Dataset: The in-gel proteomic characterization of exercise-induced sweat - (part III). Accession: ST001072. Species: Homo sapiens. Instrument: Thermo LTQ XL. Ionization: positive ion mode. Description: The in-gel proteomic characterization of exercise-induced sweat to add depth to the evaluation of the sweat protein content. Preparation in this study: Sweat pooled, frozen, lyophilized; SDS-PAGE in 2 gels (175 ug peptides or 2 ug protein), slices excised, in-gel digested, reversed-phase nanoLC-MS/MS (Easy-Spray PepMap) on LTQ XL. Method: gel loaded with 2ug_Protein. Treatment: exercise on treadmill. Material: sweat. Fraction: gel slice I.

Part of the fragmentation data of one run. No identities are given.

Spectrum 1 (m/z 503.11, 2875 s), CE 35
221.09=1124,281.03=10000,298.70=830,327.10=264,341.20=1221,388.95=234,408.95=299,415.19=3069
444.07=338,461.95=527,483.01=264,484.37=1351,485.10=2299,502.80=351

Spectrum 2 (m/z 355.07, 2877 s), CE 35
267.00=10000,268.96=164,284.96=1648,336.38=123,337.10=396,339.08=370

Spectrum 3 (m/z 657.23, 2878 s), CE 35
204.05=3848,274.02=3093,292.06=2234,366.16=10000,495.22=741,520.97=571,543.22=1593,597.86=1345
603.03=525,621.25=484,636.28=546,637.36=544,638.97=3274,639.80=897

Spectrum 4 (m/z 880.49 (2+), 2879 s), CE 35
487.49=2358,574.51=1611,663.44=8232,664.13=1378,745.50=2888,768.73=10000,858.63=1415,862.64=1940
902.59=2671,1015.69=3535,1186.70=2448,1273.67=2155,1274.73=1329,1325.73=4292

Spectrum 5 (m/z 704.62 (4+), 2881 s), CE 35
535.36=2629,569.04=1920,584.75=1904,632.65=2751,641.64=3701,677.02=3125,732.55=6470,768.26=10000
824.82=7075,857.70=2019,874.47=6704,891.15=2427,909.70=2491,960.29=3674

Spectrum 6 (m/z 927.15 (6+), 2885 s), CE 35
758.56=4102,780.02=4282,858.59=4021,903.99=7920,968.65=5312,990.99=3367,1110.68=3887,1129.99=4153
1138.53=3687,1144.37=5312,1157.71=3440,1182.15=3667,1196.81=4375,1201.42=10000

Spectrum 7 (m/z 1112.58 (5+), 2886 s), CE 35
951.40=3311,958.87=3584,1045.65=2198,1053.15=4077,1171.38=3716,1196.66=2634,1201.30=2164,1202.05=2522
1220.54=3076,1225.15=10000,1249.00=2316,1253.20=3240,1282.00=5000,1437.85=3303

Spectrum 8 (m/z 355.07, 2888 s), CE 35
267.12=10000,269.03=189,284.96=1670,336.33=171,337.13=422,339.20=407

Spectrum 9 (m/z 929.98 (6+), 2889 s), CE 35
758.57=6577,858.41=2996,882.37=2771,903.62=6807,907.22=10000,960.89=3154,968.48=2795,998.81=2861
1133.78=5342,1138.74=5107,1144.58=4507,1182.36=2727,1200.89=4705,1205.51=6201

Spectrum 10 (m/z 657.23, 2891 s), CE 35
204.02=2445,274.18=3147,292.01=1967,366.20=10000,521.12=854,543.17=858,563.00=792,620.44=1412
621.11=986,627.08=673,628.55=649,636.75=1119,638.52=1901,639.28=3723

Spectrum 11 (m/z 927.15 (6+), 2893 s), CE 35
758.53=4460,780.05=4675,858.55=4834,904.02=9180,968.32=5908,972.84=5068,1009.04=4214,1110.81=4407
1138.45=5044,1144.26=6177,1157.71=3784,1179.56=6094,1201.30=10000,1296.85=3760

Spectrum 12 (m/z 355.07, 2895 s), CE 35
267.04=10000,268.97=220,284.88=1857,337.03=467,339.22=478

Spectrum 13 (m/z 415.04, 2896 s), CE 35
301.01=164,320.98=218,327.04=10000,344.21=452,344.88=775,351.42=128,355.15=191,356.00=148
395.03=155,396.15=770,397.10=1351,398.27=147,399.17=473,414.74=173

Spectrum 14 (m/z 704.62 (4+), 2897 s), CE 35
526.48=2498,535.50=3862,584.65=2944,641.61=4724,677.12=4719,687.04=2993,732.74=5566,733.47=2588
768.24=10000,824.63=6284,825.38=2939,874.20=5845,875.02=3350,960.58=3315

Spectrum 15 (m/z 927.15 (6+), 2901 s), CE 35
758.57=3406,780.34=3208,858.56=3240,882.15=2688,900.14=3865,903.83=4185,957.63=3096,968.56=3933
972.77=2861,1110.75=2737,1144.28=3181,1157.92=3206,1179.62=2778,1201.46=10000

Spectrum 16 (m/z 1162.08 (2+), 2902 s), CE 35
562.51=762,711.43=744,881.59=1613,931.28=1531,1111.59=716,1129.66=3264,1194.73=6768,1195.82=1781
1307.84=1765,1436.76=1580,1612.94=822,1762.06=10000,1763.12=7305,1861.08=1107

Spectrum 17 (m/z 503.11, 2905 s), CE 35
221.05=525,265.02=479,281.03=10000,298.04=452,298.93=836,341.10=1364,389.20=308,409.08=305
415.11=2983,443.34=357,444.07=339,457.21=285,484.39=670,485.11=1273

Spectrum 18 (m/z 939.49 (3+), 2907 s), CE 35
641.68=3840,765.55=3923,916.81=5210,920.96=4580,921.58=4016,962.81=4236,1074.28=4275,1090.62=5640
1091.51=4050,1168.61=6885,1237.05=10000,1281.87=4312,1354.03=5503,1452.11=4673

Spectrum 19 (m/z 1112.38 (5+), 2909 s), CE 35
932.70=4329,959.20=5762,1045.62=4751,1053.32=7427,1196.52=6597,1201.27=3569,1201.97=5513,1220.86=4712
1224.67=7007,1225.35=10000,1253.63=3499,1281.66=4912,1437.80=4563,1438.80=3911

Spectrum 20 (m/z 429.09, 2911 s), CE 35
208.98=186,315.02=122,318.90=659,335.06=121,341.08=10000,357.48=123,358.55=1181,369.82=104
392.86=124,410.08=294,411.05=764

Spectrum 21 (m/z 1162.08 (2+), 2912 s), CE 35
562.26=1106,881.63=1118,931.38=1281,1016.24=842,1129.51=3171,1130.46=855,1194.76=6138,1195.81=1848
1307.82=1837,1308.92=817,1436.91=874,1612.82=883,1762.08=10000,1763.02=6025

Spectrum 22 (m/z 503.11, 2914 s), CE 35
221.15=701,265.20=330,281.06=10000,298.83=560,341.10=1133,389.09=409,409.07=325,415.16=2971
444.10=413,456.81=306,483.22=304,484.34=830,485.09=1166,486.20=290

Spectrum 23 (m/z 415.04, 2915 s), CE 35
300.92=138,321.20=158,326.96=10000,344.72=942,351.31=110,374.07=142,376.87=100,379.12=147
395.08=155,396.34=804,397.14=747,399.20=427

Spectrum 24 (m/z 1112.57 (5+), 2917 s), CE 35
951.46=4272,958.97=5098,1053.36=8311,1171.37=4983,1196.88=5977,1201.72=6567,1221.17=4497,1224.97=10000
1225.74=5225,1253.37=4641,1282.43=5068,1338.31=3328,1343.63=3923,1438.21=4370

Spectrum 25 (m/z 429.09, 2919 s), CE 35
208.95=174,318.91=565,341.02=10000,357.91=328,358.69=870,369.19=126,387.82=147,410.49=313
411.14=544

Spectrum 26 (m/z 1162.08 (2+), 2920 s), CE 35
544.28=876,562.36=880,881.50=1870,882.13=1094,931.15=1262,1129.51=3513,1194.72=5088,1195.87=1826
1307.87=2120,1308.98=1189,1437.03=1282,1613.07=741,1762.04=10000,1762.95=6978

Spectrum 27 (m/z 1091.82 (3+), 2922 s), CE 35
405.28=3108,766.42=4897,865.58=6255,889.66=4089,966.54=6982,1126.35=5259,1145.62=4639,1146.32=3831
1154.68=10000,1205.02=7407,1205.70=9556,1256.67=3257,1378.81=3191,1435.03=3123

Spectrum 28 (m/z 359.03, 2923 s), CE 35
265.04=406,268.20=684,269.07=1602,270.09=1565,271.12=970,286.91=426,287.79=347,315.19=453
318.08=345,322.97=313,327.12=603,341.02=10000,343.10=408,358.67=690

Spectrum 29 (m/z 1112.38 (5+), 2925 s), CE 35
951.49=3152,959.22=5288,1053.14=3542,1054.13=2573,1171.73=3987,1192.27=2430,1196.16=3252,1201.43=2842
1202.08=3308,1225.08=10000,1252.93=2788,1258.53=2742,1281.76=4478,1437.59=2467

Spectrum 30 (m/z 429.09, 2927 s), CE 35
209.06=121,318.95=546,341.07=10000,357.95=233,358.78=1114,388.01=183,392.95=103,410.28=255
411.07=652,429.08=105

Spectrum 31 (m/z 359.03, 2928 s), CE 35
265.05=284,267.98=726,269.12=1597,270.03=1956,271.16=754,288.01=397,315.12=392,317.78=638
327.04=960,331.11=258,339.33=268,340.48=1420,341.13=10000,342.18=278

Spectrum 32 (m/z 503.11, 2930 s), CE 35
221.05=887,265.09=413,281.09=10000,298.58=914,341.11=1174,389.17=398,409.00=556,415.09=3611
443.61=737,458.07=275,461.39=325,483.23=344,484.36=493,485.08=1899

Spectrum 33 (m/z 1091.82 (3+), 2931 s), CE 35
745.57=2402,865.47=4395,889.61=3008,966.31=3748,1044.96=3115,1053.94=3281,1067.73=2474,1074.71=2671
1076.14=4539,1146.01=3127,1154.68=10000,1393.59=4436,1435.45=9731,1462.04=2460

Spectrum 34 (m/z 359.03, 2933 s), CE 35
268.07=848,269.09=1522,269.98=2861,271.00=757,286.02=385,287.02=365,287.93=544,318.10=613
326.98=1052,340.47=1552,341.10=10000,342.11=359,343.10=526,358.89=714

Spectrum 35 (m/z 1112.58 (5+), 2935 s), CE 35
959.15=5073,1052.92=4460,1053.70=8999,1171.53=6279,1192.44=3816,1196.34=4810,1201.54=8003,1202.36=4338
1224.82=10000,1225.53=5200,1253.13=5488,1281.92=7354,1343.75=5146,1437.95=6714

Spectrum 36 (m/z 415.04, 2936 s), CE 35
301.05=180,321.08=197,327.01=10000,344.82=1110,355.28=195,371.06=107,373.45=119,374.42=155
379.22=129,388.20=158,395.44=183,396.47=878,397.21=807,399.12=475

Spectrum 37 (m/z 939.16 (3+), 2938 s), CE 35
677.27=3621,824.71=3311,893.53=3367,920.96=4292,1074.54=3306,1091.02=3342,1168.69=7378,1171.15=3662
1236.64=10000,1237.43=7031,1282.84=3362,1352.89=5547,1452.24=4028,1453.15=3535

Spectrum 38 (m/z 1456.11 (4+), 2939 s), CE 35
512.49=703,1142.11=1086,1209.47=2104,1240.25=4636,1341.08=1022,1434.29=4724,1438.02=1532,1563.88=718
1579.29=10000,1624.55=3254,1628.40=2668,1770.70=1176,1892.98=625,1907.86=4392

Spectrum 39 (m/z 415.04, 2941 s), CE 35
301.09=239,321.31=105,326.94=10000,343.61=114,344.74=1257,355.08=179,368.81=155,373.89=160
386.63=146,395.34=169,396.43=851,397.21=1248,399.11=573,414.97=198

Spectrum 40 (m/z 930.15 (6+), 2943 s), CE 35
758.52=9624,854.04=4761,858.74=3674,903.54=4939,907.04=5063,960.94=7578,972.86=4897,1110.84=4104
1133.71=5054,1139.09=4268,1144.34=4954,1162.15=6421,1200.96=9272,1205.39=10000

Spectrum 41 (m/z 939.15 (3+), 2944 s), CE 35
535.37=6196,584.84=6191,642.06=6343,670.31=6294,766.69=6504,1069.77=6763,1090.87=6104,1169.25=6025
1171.84=7417,1236.87=10000,1237.90=6577,1281.74=8013,1335.55=7153,1348.96=6411

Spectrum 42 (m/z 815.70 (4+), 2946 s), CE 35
698.16=3757,712.07=2549,718.01=1976,754.29=2417,761.22=2893,783.14=4968,792.24=10000,848.85=2717
877.06=8413,877.81=6885,916.96=2461,940.78=2201,978.33=2559,1021.02=5996

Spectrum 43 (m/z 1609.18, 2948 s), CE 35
908.90=5303,1530.63=10000,1581.63=6838,1590.88=3447

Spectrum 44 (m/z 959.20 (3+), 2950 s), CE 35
599.96=1570,907.62=1588,916.32=1798,919.65=2145,924.43=1525,929.18=1821,940.75=3542,941.66=2300
945.16=3433,1085.19=2051,1203.89=2263,1259.02=3242,1260.37=10000,1678.19=2632

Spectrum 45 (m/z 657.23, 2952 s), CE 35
204.18=4937,274.14=2568,292.00=1797,366.21=10000,542.97=756,562.95=1024,597.11=955,597.85=1514
621.09=1329,636.35=721,637.37=792,638.78=4502,639.48=2235,641.45=805

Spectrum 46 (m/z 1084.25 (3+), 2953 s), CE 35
712.31=1093,741.63=1718,778.61=610,787.46=10000,788.16=2905,814.10=530,839.62=541,844.11=1710
854.76=742,872.77=1508,1508.07=1333,1574.02=1164,1678.13=7246,1679.25=1533

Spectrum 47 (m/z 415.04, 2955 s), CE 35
300.86=206,327.06=10000,344.08=279,344.96=815,350.59=113,369.26=110,373.41=120,374.13=113
379.39=115,387.04=117,395.16=132,396.25=752,397.06=901,399.10=467

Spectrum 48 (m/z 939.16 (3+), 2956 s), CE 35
585.04=7104,669.63=6748,765.54=6621,922.03=6201,1012.65=6855,1090.94=5518,1125.55=5625,1135.71=8008
1168.61=9473,1171.09=5815,1236.67=10000,1237.71=9927,1352.74=6304,1452.21=5713

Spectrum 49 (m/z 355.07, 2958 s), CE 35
267.06=10000,269.16=234,285.01=1593,337.11=363,339.15=345

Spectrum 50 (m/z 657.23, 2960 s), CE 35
204.14=4639,274.19=2327,292.16=2949,366.16=10000,521.19=1251,543.39=1882,563.25=1526,584.98=1183
597.99=1792,615.91=1157,621.29=1230,637.23=1625,638.53=3516,639.15=5796

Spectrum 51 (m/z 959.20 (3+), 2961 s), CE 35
842.11=5151,844.32=5361,861.12=4656,905.46=4746,927.13=5913,928.03=5977,929.58=4929,938.56=4670
940.94=7632,1115.90=6240,1259.98=10000,1260.62=7227,1300.64=6235,1678.06=5991

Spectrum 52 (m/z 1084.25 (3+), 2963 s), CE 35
621.20=2939,746.87=3364,787.38=8257,881.56=4758,999.34=3823,1048.58=2676,1066.10=6460,1101.38=3738
1107.28=2920,1151.71=2368,1160.13=3018,1172.60=2600,1289.00=3706,1678.17=10000

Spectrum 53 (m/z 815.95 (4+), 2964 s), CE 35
698.17=1487,711.94=3530,754.69=1394,761.50=1494,791.96=2629,796.93=3162,798.00=2507,799.01=1741
848.66=2788,877.16=10000,893.21=1516,904.61=2363,940.71=2917,1020.88=4282

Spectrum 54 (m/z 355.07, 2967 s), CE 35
267.03=10000,269.00=169,284.48=290,285.10=1565,336.35=134,337.11=340,339.12=335

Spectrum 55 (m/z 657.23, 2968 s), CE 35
204.11=3398,274.23=3596,291.97=1976,366.19=10000,495.04=883,497.43=664,543.00=1997,596.64=837
597.90=1007,610.99=2343,613.21=1100,620.75=1337,638.43=2634,639.49=1998

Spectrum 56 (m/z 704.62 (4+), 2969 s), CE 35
449.42=3210,526.45=3765,584.84=3057,641.40=2434,677.31=5850,686.33=2477,687.08=2854,732.52=7100
768.08=6519,824.86=10000,857.69=2386,874.44=8218,890.71=2764,960.31=5176

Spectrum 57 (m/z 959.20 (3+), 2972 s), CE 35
540.35=4062,888.71=5137,899.36=4656,924.60=3689,927.32=10000,929.05=5513,938.01=5352,938.83=3799
941.08=7578,1144.45=4001,1195.40=5010,1199.99=6694,1260.04=9570,1303.62=5469

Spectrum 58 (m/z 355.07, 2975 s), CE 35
266.51=550,267.11=10000,269.04=169,284.87=1748,336.31=124,337.08=366,339.18=457

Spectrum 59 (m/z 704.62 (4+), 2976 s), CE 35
535.29=2240,576.10=2900,584.76=2615,641.64=6367,668.37=4023,677.24=5469,686.13=2437,687.01=2350
732.50=6592,768.23=10000,824.77=9443,857.71=2876,874.03=3923,890.53=4600

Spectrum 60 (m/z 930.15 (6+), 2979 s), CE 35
611.50=4468,854.35=4106,858.72=9209,901.48=4282,911.93=8813,912.74=5688,918.86=4841,960.72=8223
1015.02=5469,1110.69=5547,1138.59=6592,1178.92=6323,1183.35=10000,1205.81=6973

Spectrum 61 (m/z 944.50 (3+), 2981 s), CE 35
909.79=1064,913.07=2267,916.40=1208,917.43=1522,923.61=10000,924.26=3401,926.70=1179,928.43=1393
1062.15=1439,1091.48=2241,1094.60=1100,1168.70=1177,1273.27=1300,1452.92=1577

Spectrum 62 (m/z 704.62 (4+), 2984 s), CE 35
584.80=4402,644.98=4302,668.20=6060,677.12=6177,682.99=3423,685.97=9546,687.09=4158,732.59=7949
768.12=10000,824.67=8208,857.64=3789,874.26=7300,890.44=5142,909.82=3201

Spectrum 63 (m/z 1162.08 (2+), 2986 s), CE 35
562.37=1641,711.39=1241,824.48=1016,1129.47=3401,1143.57=1295,1178.93=1169,1194.70=5630,1195.81=4114
1307.81=1637,1308.98=1228,1437.02=1064,1437.96=1578,1761.95=10000,1763.02=5625

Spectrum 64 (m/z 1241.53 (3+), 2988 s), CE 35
1155.78=4614,1165.62=7251,1200.52=5381,1204.59=10000,1209.63=7554,1223.35=8740,1286.71=4790,1293.95=6460
1361.14=6318,1369.27=9990,1424.71=6484,1533.82=8223,1629.94=4434,1886.63=5708

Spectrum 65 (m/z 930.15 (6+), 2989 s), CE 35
844.96=2708,858.48=2856,902.67=3799,903.74=3892,905.12=2998,910.82=2720,912.19=4087,918.28=3438
954.88=3030,973.32=3125,1035.17=3345,1138.70=3059,1201.04=10000,1297.43=2832

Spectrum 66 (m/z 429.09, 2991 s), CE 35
209.08=130,318.96=504,325.03=102,341.04=10000,357.63=235,358.72=1138,393.08=122,410.46=461
411.16=432

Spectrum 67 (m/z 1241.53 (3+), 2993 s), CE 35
460.35=6655,555.40=6323,811.91=5581,838.87=5601,1007.11=6680,1041.20=6553,1125.43=6577,1131.76=5713
1187.47=8379,1220.16=5669,1436.30=10000,1448.03=8667,1550.29=8374,1555.29=5928

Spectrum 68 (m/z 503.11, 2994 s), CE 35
221.26=598,265.16=311,281.07=10000,298.29=587,298.96=518,327.00=303,341.08=1249,415.12=3008
443.21=441,444.03=378,462.07=314,483.08=415,484.48=1193,485.18=1390

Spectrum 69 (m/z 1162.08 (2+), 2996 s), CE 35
562.39=1044,711.38=922,824.74=949,881.55=968,1129.73=2944,1140.68=934,1194.85=3665,1195.70=1377
1307.96=2172,1315.82=1041,1436.63=1594,1499.46=1075,1762.01=10000,1762.99=4175

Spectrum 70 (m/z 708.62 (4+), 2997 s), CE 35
535.43=3940,641.46=4348,642.11=2280,649.01=6807,668.14=3376,672.18=2629,690.23=10000,691.23=6035
739.86=4492,740.69=4016,776.13=4182,832.52=3425,833.26=2460,881.83=4617

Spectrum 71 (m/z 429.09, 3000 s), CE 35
208.94=189,319.07=633,325.04=108,341.12=10000,357.31=162,358.04=157,358.73=1011,388.23=106
410.47=312,411.21=352

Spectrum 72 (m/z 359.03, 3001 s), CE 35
268.19=897,268.98=1361,269.98=2322,270.94=1257,287.98=547,299.40=333,315.18=373,317.99=498
323.33=436,327.07=860,340.28=1103,341.01=10000,342.98=458,358.73=376

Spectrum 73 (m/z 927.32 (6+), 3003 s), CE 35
854.09=3818,858.48=3928,900.28=4062,903.71=9688,911.21=5835,957.90=4246,972.91=3853,994.79=5176
1008.88=3870,1138.48=6514,1157.68=5830,1182.48=3774,1197.13=4849,1201.65=10000

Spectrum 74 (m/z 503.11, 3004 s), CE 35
221.07=603,265.15=305,281.01=10000,298.17=363,298.88=557,341.16=1172,389.18=265,409.06=354
415.08=2969,444.04=360,466.95=400,483.13=333,484.94=1719,485.78=359

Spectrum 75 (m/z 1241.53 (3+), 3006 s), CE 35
625.42=3987,714.24=2491,1053.56=10000,1158.37=3352,1205.66=4436,1217.67=3245,1223.43=6226,1269.54=4402
1319.06=3777,1464.84=2361,1511.86=4348,1530.02=4353,1774.95=3193,1861.91=5874

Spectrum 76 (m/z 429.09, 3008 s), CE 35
209.08=133,319.00=547,324.94=109,335.07=106,341.15=10000,357.43=127,358.52=1372,368.68=100
393.10=125,410.31=187,411.17=673

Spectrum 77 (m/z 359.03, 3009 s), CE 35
265.04=500,268.03=938,269.09=2118,270.02=2280,271.14=1086,286.88=542,288.00=601,322.93=526
326.93=685,340.51=1575,341.12=10000,342.13=685,343.11=622,358.73=573

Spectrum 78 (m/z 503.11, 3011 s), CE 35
220.92=890,265.15=393,281.11=10000,298.42=789,341.08=1198,409.11=387,415.04=3362,443.11=445
443.89=301,457.20=328,467.21=287,482.93=314,484.36=471,485.09=1357

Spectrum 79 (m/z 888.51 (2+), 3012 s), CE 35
663.61=3389,737.51=3374,752.30=4236,808.84=5234,824.62=5000,856.90=3389,867.80=5806,869.58=5171
870.88=7295,948.62=6802,1006.32=3823,1036.56=3857,1325.42=10000,1326.09=5063

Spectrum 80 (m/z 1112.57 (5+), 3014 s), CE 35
932.69=3677,952.96=4258,959.05=9990,1053.18=4951,1065.30=3445,1171.54=6006,1192.98=3333,1201.62=5923
1220.69=5693,1224.17=2991,1225.43=10000,1281.74=4683,1282.42=6831,1438.26=3843

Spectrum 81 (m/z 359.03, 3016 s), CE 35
264.96=301,268.01=595,269.04=2037,270.00=2460,271.09=1052,287.21=455,313.11=310,315.00=473
318.12=321,327.11=630,341.06=10000,342.15=512,343.17=327,359.12=390

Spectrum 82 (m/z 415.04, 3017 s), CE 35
301.14=184,321.06=171,327.05=10000,344.73=1243,395.16=116,396.34=528,397.16=745,399.12=397

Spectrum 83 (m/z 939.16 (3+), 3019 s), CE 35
669.43=4045,765.62=4631,893.63=5161,921.19=3613,1069.69=3582,1074.36=5405,1125.76=4651,1236.82=10000
1281.93=5098,1286.36=6089,1336.26=5181,1352.67=4448,1353.78=5430,1451.89=4800

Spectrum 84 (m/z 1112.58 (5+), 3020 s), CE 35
837.00=6958,951.56=6543,1053.13=9692,1162.61=3979,1163.69=6880,1191.97=5015,1196.04=10000,1201.82=7681
1225.40=5547,1253.78=3970,1343.96=3965,1387.19=5103,1437.83=5400,1556.65=4736

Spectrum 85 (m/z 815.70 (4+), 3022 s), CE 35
698.19=3625,701.58=3406,755.25=3994,774.37=4058,783.28=7407,784.28=3650,792.22=8223,797.43=6226
798.37=8198,848.67=5718,860.42=4575,877.00=10000,877.80=3987,1020.82=5288

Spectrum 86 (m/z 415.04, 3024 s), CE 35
301.92=105,326.98=10000,344.71=1053,354.66=105,373.89=163,396.27=451,397.13=1138,399.17=487

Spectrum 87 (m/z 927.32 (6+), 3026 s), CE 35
379.98=2374,758.49=2642,878.20=2375,882.46=3774,900.31=3853,904.36=2939,957.92=3245,968.41=3313
1129.91=3101,1138.91=3677,1144.62=2908,1158.03=5049,1201.50=10000,1296.85=3188

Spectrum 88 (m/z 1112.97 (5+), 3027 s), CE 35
951.41=8149,953.17=8359,959.02=4973,1053.45=9136,1167.48=6626,1171.61=6924,1193.06=4910,1195.92=5493
1201.60=6914,1224.54=5410,1225.41=8418,1249.26=7065,1253.35=10000,1282.20=4814

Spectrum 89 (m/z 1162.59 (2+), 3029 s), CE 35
463.43=1606,881.81=4851,931.32=3335,1016.68=1571,1086.84=2036,1111.62=1687,1129.80=3418,1143.87=1641
1194.76=9663,1195.66=4419,1307.67=1686,1612.87=1710,1762.07=10000,1763.00=3252

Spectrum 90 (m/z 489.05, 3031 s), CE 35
353.14=220,374.32=212,375.23=382,395.22=406,401.07=10000,417.56=227,418.96=256,429.04=468
430.15=214,442.21=243,443.17=196,452.79=482,470.15=912,471.04=2325

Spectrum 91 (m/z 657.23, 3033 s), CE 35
204.15=3691,274.21=2380,292.04=3003,366.20=10000,542.88=1362,563.05=943,584.56=989,597.87=1820
610.97=898,613.09=1504,619.38=1190,621.07=1204,638.96=6377,639.63=1266
